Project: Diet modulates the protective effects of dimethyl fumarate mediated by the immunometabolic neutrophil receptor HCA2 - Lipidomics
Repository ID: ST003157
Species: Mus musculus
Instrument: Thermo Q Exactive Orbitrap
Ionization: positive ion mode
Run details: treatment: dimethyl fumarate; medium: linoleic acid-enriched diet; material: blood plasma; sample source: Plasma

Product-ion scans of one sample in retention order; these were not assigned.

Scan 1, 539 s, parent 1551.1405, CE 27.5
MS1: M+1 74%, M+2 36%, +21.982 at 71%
125.000:3 146.982:10 151.514:1 172.658:1 184.074:100 185.078:7 198.089:2 201.702:1 298.172:2 327.866:1 332.475:2 394.474:2 405.825:1 437.848:1 478.331:2 575.506:3 597.490:14 598.493:4 621.487:7 721.484:5 722.483:3 745.476:3 780.559:5 781.558:3

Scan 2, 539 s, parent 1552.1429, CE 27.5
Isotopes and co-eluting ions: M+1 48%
125.000:4 146.982:11 184.074:100 185.077:6 186.079:1 198.090:4 221.017:2 237.406:1 470.899:2 478.331:2 502.331:4 526.333:3 575.508:4 583.860:2 597.487:15 598.497:5 621.488:9 622.490:3 647.501:3 721.484:7 722.493:3 745.489:3 780.560:9 781.563:4 804.556:3 805.567:2 823.118:2 980.822:2

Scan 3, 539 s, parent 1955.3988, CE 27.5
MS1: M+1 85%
146.982:53 184.074:100 198.090:17 319.279:4 575.509:19 576.511:4 597.487:76 598.489:27 621.487:57 622.487:18 647.504:35 648.510:14 721.478:50 722.490:13 745.472:23 746.479:6 758.576:5 771.493:16 772.497:6 780.554:48 781.550:17 782.566:7 804.561:24 805.556:6 806.560:5 830.572:13 831.574:6 1122.169:5

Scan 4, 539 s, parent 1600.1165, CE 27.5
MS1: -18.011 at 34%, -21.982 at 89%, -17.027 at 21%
114.279:7 126.100:6 128.356:6 146.982:7 147.904:8 179.333:10 184.074:100 185.077:11 228.226:8 289.305:10 478.511:11 552.516:13 600.523:12 621.489:16 647.502:17 770.172:12

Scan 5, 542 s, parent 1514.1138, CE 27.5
125.000:3 141.664:2 184.074:100 186.681:3 262.726:3 349.561:3 470.204:3 1032.491:3

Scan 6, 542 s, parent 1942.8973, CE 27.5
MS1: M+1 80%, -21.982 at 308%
146.982:52 184.074:71 198.089:13 267.524:5 287.608:6 338.839:8 372.102:6 575.502:33 576.510:10 597.488:100 598.496:26 631.571:8 647.501:41 648.506:13 721.478:51 722.491:13 771.495:11 780.556:69 781.555:18 798.526:7 830.574:10

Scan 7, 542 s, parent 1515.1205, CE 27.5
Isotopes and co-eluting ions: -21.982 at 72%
125.000:3 184.074:100 198.089:2 758.572:4

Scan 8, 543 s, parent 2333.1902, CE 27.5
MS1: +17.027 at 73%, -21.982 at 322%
184.074:100 195.803:9 205.794:10 227.557:9 284.510:10 334.134:14 398.072:13 497.096:13 575.512:16 584.835:14 597.492:15 721.484:28 780.558:32 1642.996:16 1960.332:22

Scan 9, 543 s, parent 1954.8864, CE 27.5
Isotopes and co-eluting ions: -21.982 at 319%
140.799:16 146.982:61 147.093:19 159.738:19 184.074:84 198.889:22 232.776:28 255.974:28 263.368:28 275.949:28 471.682:27 483.119:32 575.510:65 597.491:100 647.509:55 721.471:38 780.551:63

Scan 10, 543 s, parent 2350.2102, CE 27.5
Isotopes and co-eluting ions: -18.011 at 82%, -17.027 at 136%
176.423:3 184.074:100 185.077:5 261.627:3 295.285:4 322.853:4 597.493:8 660.344:4 737.314:5 808.561:5 927.687:5 1506.410:6 2202.899:5

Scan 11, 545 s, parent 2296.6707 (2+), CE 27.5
465.239:2 478.332:1 502.332:2 575.506:12 576.511:3 597.487:60 598.490:10 721.350:2 721.480:57 722.484:12 758.576:1 772.582:5 773.063:1 780.434:1 780.553:100 781.556:23 782.560:1 1013.213:1 1157.863:1 1395.079:1 1538.123:9 1539.116:4 1662.081:1 1867.010:1 2072.465:1 2076.877:2

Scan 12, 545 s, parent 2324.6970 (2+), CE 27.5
385.775:11 432.304:9 577.514:17 597.486:53 598.493:39 623.504:26 624.511:14 647.513:13 721.479:66 722.485:40 723.488:13 747.499:28 748.505:14 758.569:68 759.575:24 780.552:100 781.557:89 782.568:33 806.572:25 807.574:33 808.585:35 1718.137:14 3325.044:16 3641.211:14 4118.645:15

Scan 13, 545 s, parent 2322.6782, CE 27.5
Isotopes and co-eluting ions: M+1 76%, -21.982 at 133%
163.099:3 184.074:45 198.090:23 200.666:3 229.567:4 262.614:3 462.866:4 507.603:5 575.505:30 576.512:9 597.487:100 598.491:33 601.523:5 621.490:9 622.493:6 623.505:19 647.500:15 648.514:8 721.482:72 722.483:31 723.483:7 745.480:6 747.502:15 748.505:6 780.555:71 781.560:21 804.557:7 806.575:16

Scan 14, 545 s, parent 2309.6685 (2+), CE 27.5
465.240:3 507.614:3 575.502:12 576.512:4 597.487:54 597.580:4 598.493:16 599.496:3 621.491:4 623.502:7 721.480:54 722.484:16 723.491:3 745.483:5 747.496:5 758.572:5 772.593:5 780.553:100 781.555:30 782.565:4 804.560:6 806.568:14 807.582:4 1538.111:7 1539.147:4 1564.136:3 2109.360:3 4432.798:3

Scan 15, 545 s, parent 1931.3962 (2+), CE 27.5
465.239:3 563.756:3 575.504:17 576.510:7 597.487:76 598.492:25 599.496:7 601.523:3 621.487:3 622.487:3 623.504:13 624.502:8 721.481:60 722.485:23 723.489:7 747.497:11 758.577:5 772.592:3 780.554:100 781.554:44 781.684:3 782.560:9 804.552:3 806.570:19 807.573:9 1538.081:3 1539.130:6 1574.597:3

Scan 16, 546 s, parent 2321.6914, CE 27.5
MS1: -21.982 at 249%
184.074:34 198.090:14 205.245:4 213.951:4 235.042:4 261.221:4 276.668:5 277.597:4 280.560:5 368.297:5 440.317:5 451.565:5 478.338:6 550.862:5 575.505:26 597.486:100 598.490:23 621.493:17 622.494:8 623.507:13 647.506:14 721.479:60 722.482:10 745.484:10 747.497:15 780.556:76 781.560:19 806.577:9

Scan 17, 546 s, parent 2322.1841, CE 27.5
160.943:3 184.074:32 198.089:24 259.844:4 307.307:4 575.504:31 576.509:8 597.487:100 598.491:37 599.495:5 621.491:13 623.504:20 647.500:21 721.479:78 722.484:22 723.484:5 747.497:11 771.492:8 772.593:6 780.554:84 781.558:27 804.556:8 805.560:7 806.576:16 830.568:7 1060.480:6 1679.113:6

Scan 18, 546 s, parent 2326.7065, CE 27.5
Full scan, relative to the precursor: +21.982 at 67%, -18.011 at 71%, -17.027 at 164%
184.074:100 185.078:6 192.234:2 198.090:3 243.039:2 259.380:2 343.812:2 362.748:2 367.058:2 422.813:2 598.491:3 721.481:4 758.570:6 759.580:2 780.557:3 781.572:3 1053.136:3 1349.843:3

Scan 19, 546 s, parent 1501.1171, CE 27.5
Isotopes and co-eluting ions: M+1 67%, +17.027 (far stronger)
184.074:100 185.077:7 355.160:4 377.157:4 546.954:4

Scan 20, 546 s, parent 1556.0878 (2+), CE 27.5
368.534:6 460.028:5 478.332:47 502.331:100 503.334:12 504.342:8 575.508:16 738.461:6 758.575:8 812.492:22 836.494:7 860.348:7 890.079:7 1017.322:7 1068.732:8 1164.832:7 1165.315:8 1176.815:25 1177.319:39 1416.772:8 1429.211:7 1556.093:25

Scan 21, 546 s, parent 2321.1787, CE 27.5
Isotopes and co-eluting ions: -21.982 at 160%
175.114:6 184.074:33 198.089:20 324.902:8 478.333:13 502.332:12 575.507:25 597.488:100 621.484:23 647.510:17 721.480:53 726.101:12 780.555:75 781.561:12 804.554:12 2163.204:14 2197.963:12

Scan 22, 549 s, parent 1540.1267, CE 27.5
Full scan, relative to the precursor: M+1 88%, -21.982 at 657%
125.000:3 146.982:5 184.074:100 198.090:2 597.487:3 598.489:3 599.495:1 721.481:1 722.483:1 758.572:2 780.549:1 781.557:1 782.568:2

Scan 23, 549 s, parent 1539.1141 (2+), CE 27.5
240.191:1 441.242:1 465.237:5 502.332:1 524.317:2 575.505:23 575.592:2 576.507:12 597.405:1 597.487:100 598.393:2 598.491:50 598.591:2 599.491:2 721.480:73 722.483:39 723.487:2 758.574:3 772.584:2 780.437:1 780.554:96 781.556:61 782.562:5 1539.108:3 1719.331:2 1922.494:2 2169.332:2

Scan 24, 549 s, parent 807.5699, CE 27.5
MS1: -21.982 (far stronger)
71.073:1 81.070:1 83.086:1 86.097:17 87.100:2 91.948:1 91.954:1 95.086:2 109.101:1 125.000:1 146.982:46 147.986:3 184.074:100 185.078:12 188.009:1 601.519:2 602.524:8 623.504:3 624.506:22 748.498:4 807.569:2

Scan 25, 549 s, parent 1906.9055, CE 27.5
146.982:10 161.162:1 184.074:100 185.078:3 194.619:2 198.089:6 204.863:2 224.479:2 478.325:3 502.333:8 575.506:8 597.488:29 598.485:9 721.481:18 722.483:3 758.570:6 759.568:3 780.555:24 781.563:7 1730.351:3

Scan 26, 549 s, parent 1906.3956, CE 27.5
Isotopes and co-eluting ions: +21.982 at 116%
132.973:2 146.982:14 160.608:2 184.074:100 198.090:9 217.794:3 291.128:2 478.332:4 502.328:7 575.512:9 597.486:28 598.495:8 607.073:4 721.481:24 722.478:6 758.580:7 780.554:27 931.103:4 1754.801:4

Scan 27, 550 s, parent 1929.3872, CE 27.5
146.982:48 184.074:63 198.089:60 443.260:11 465.241:9 478.332:41 479.337:18 502.265:14 502.330:75 503.337:32 504.343:24 575.505:42 576.508:16 597.486:100 598.491:22 621.487:24 623.508:10 721.480:51 778.049:20 778.561:15 780.556:66 791.558:17 796.528:11 797.510:10 988.702:10 1077.751:14 1549.130:11 1726.284:10

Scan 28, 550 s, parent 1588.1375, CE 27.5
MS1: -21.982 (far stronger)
129.398:7 137.598:8 142.506:9 146.982:45 147.731:8 184.074:100 232.986:12 304.270:12 405.532:14 489.230:14 572.364:17 575.509:20 597.490:27 613.089:17 621.491:21 623.500:18 647.507:53 721.477:25 830.568:17 1108.739:17 1350.474:18 1395.207:17 1511.437:17 1553.163:20

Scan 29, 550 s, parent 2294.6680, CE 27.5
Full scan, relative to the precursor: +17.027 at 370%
168.615:12 184.074:100 198.090:49 283.106:18 288.683:18 478.332:58 502.331:78 503.337:24 506.627:22 575.501:35 588.379:19 672.785:22 770.150:23 777.546:43 780.564:37 796.523:30 1156.838:23 1157.332:35 1419.064:26 1852.320:24 2071.400:24 2091.280:27 2141.712:24 2156.456:25

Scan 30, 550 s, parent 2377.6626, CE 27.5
184.074:100 198.089:7 263.414:5 266.607:6 277.789:5 473.847:7 586.020:9 929.488:8 1380.034:8 1646.519:11 1808.431:8

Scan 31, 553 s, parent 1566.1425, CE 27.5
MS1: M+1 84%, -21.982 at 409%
125.000:3 146.982:7 184.074:100 198.089:3 575.510:1 576.516:1 597.488:4 598.491:3 599.497:1 623.503:4 624.507:4 625.517:1 721.484:1 722.483:1 747.498:1 748.500:1 758.581:1 780.555:2 781.560:1 782.571:1 784.595:1 806.566:2 807.577:2 808.583:2

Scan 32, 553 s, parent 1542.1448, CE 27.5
125.000:3 184.074:100 185.077:6 198.090:2 758.571:1 759.578:1

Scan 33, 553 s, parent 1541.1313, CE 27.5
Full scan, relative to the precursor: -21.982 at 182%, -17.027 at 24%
125.000:4 146.982:2 184.074:100 185.077:4 198.090:3 502.329:2 597.488:1 598.488:1 758.572:2 782.567:1

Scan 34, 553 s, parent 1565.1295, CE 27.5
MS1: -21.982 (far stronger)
125.000:2 146.982:100 147.986:2 184.074:55 198.090:14 465.238:7 467.257:2 502.336:2 575.505:23 576.509:10 597.487:72 598.490:34 599.502:2 601.522:19 602.523:7 621.493:2 623.503:79 624.507:35 625.517:2 721.480:40 722.483:19 747.495:33 748.500:18 780.554:36 781.557:20 782.575:3 806.569:28 807.573:19

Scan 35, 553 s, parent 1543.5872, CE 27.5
125.000:4 184.074:100 185.077:7 198.089:2 759.575:1

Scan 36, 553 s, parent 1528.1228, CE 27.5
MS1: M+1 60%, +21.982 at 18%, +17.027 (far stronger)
125.000:3 146.982:1 184.074:100 185.078:3 198.090:4 478.330:2 502.330:6 503.330:2 575.503:2 597.488:3 721.471:1 758.566:1 770.553:1 780.538:2 781.540:2

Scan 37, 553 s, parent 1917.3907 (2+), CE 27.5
333.168:2 575.505:16 576.509:4 597.487:68 598.491:12 721.480:59 722.488:8 780.553:100 781.555:20 806.573:5 996.916:3 1143.689:3 1508.691:4 1538.117:7 1539.109:4 1572.795:3

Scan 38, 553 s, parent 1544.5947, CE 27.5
125.000:3 184.074:100 185.077:12 186.078:3 198.090:2 759.577:1 785.591:1

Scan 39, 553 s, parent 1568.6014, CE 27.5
125.000:3 184.074:100 185.077:2 198.089:2 784.587:4

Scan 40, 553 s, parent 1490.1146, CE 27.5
125.001:3 184.074:100 184.982:1 185.077:9 209.814:1 221.842:1 248.911:1 490.186:1 498.070:1 798.645:1 891.573:1

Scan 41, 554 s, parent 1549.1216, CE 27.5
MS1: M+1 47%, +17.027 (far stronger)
125.000:4 146.982:2 173.890:1 178.324:1 184.074:100 185.077:6 186.078:2 198.090:2 293.012:1 293.659:2 478.335:3 502.334:5 503.337:2 511.684:2 597.484:3 607.148:2 624.507:2 808.578:2 1240.035:2

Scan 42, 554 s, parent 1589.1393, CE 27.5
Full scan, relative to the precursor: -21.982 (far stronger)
146.982:100 184.074:87 198.090:21 353.670:13 382.863:12 423.382:12 523.769:13 575.504:19 597.489:87 598.488:15 601.527:28 621.488:29 622.487:20 623.503:78 624.507:21 647.505:47 648.509:16 721.480:34 722.483:21 747.500:44 771.502:17 780.564:19 806.570:37 830.566:21 971.997:14 1112.037:16 1332.315:18 1407.931:15

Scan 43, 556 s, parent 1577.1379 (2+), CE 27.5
465.239:5 575.504:9 576.509:4 597.487:40 598.489:16 599.502:5 600.511:3 601.521:17 602.527:8 621.485:3 623.503:100 623.606:3 624.507:43 625.513:6 647.506:3 648.509:2 721.479:28 722.482:14 747.496:66 748.500:28 749.501:4 758.576:5 780.554:41 781.558:16 782.564:3 806.569:85 807.573:45 808.580:7

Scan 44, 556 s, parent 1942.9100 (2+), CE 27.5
465.240:2 507.665:2 575.505:17 576.514:5 597.487:68 598.490:21 601.520:9 602.525:3 621.490:4 623.502:50 624.505:13 721.481:62 722.484:17 745.480:3 746.482:2 747.496:36 748.500:13 772.593:3 780.554:100 781.557:33 782.566:4 804.557:3 806.571:65 807.572:22 808.577:3 1539.125:2 1564.147:6 1565.112:4

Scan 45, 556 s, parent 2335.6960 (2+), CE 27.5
465.237:5 575.508:12 597.487:61 598.490:21 601.523:11 623.503:59 624.505:17 647.509:4 721.480:59 722.485:17 747.496:50 748.502:14 772.589:5 780.554:100 781.555:36 782.563:7 798.608:6 804.561:7 806.569:90 807.572:31 808.581:5 830.573:4 1538.108:6 1564.125:11 1565.150:8 1697.554:4 2143.067:4 3195.663:4

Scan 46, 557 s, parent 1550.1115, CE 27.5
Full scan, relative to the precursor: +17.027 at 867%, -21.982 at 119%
125.000:3 146.982:2 184.074:100 185.077:2 597.498:2 598.494:1 609.494:1 721.477:2 780.544:1 784.589:3 934.125:1

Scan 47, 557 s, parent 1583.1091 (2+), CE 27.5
478.332:12 502.332:100 503.335:26 504.348:31 520.253:11 575.510:9 597.488:14 601.524:18 623.507:20 680.243:17 721.482:13 747.488:10 748.506:13 758.574:14 780.550:18 781.546:9 801.246:10 806.570:28 807.584:11 838.505:11 1190.334:18 1190.836:32 1191.337:19 1203.851:15 1583.109:25 1660.390:10 2819.546:11 3126.389:16

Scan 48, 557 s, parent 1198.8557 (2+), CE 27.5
167.204:2 184.073:4 192.320:1 195.602:2 198.089:2 395.472:2 465.244:4 597.486:4 601.522:23 602.525:8 621.491:3 622.493:3 623.503:100 624.506:32 625.515:4 647.508:3 648.510:3 721.478:3 747.495:60 748.497:22 780.553:3 806.569:63 807.573:26 811.675:2

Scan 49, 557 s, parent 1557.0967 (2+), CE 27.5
225.529:16 229.764:16 299.223:17 406.034:20 502.333:100 503.334:42 597.488:60 601.520:23 623.500:95 624.510:64 713.894:25 721.478:32 722.484:38 747.503:52 748.481:22 772.585:29 780.555:45 781.564:35 806.572:77 807.569:47 1177.829:35 1905.939:33 2631.784:36

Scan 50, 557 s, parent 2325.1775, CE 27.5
184.074:100 198.089:23 246.276:5 352.742:5 388.364:5 430.301:7 465.242:10 575.506:26 576.512:15 597.488:94 598.492:48 599.492:19 601.523:12 602.530:7 623.502:64 624.507:28 721.479:67 722.486:37 747.497:29 748.501:15 780.553:78 781.557:42 782.566:12 806.569:38 807.575:23 808.571:9

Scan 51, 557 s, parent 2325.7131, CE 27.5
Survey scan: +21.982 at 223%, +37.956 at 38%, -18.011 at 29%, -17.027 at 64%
184.074:100 198.090:11 298.850:3 314.671:3 441.245:3 575.505:13 576.510:7 595.332:3 597.489:43 598.490:26 599.503:4 601.523:6 623.504:30 624.510:12 625.517:3 655.230:4 721.478:25 722.483:15 723.480:4 747.492:15 748.506:10 780.556:37 781.555:20 782.561:8 784.603:4 806.569:20 807.578:9 1800.119:5
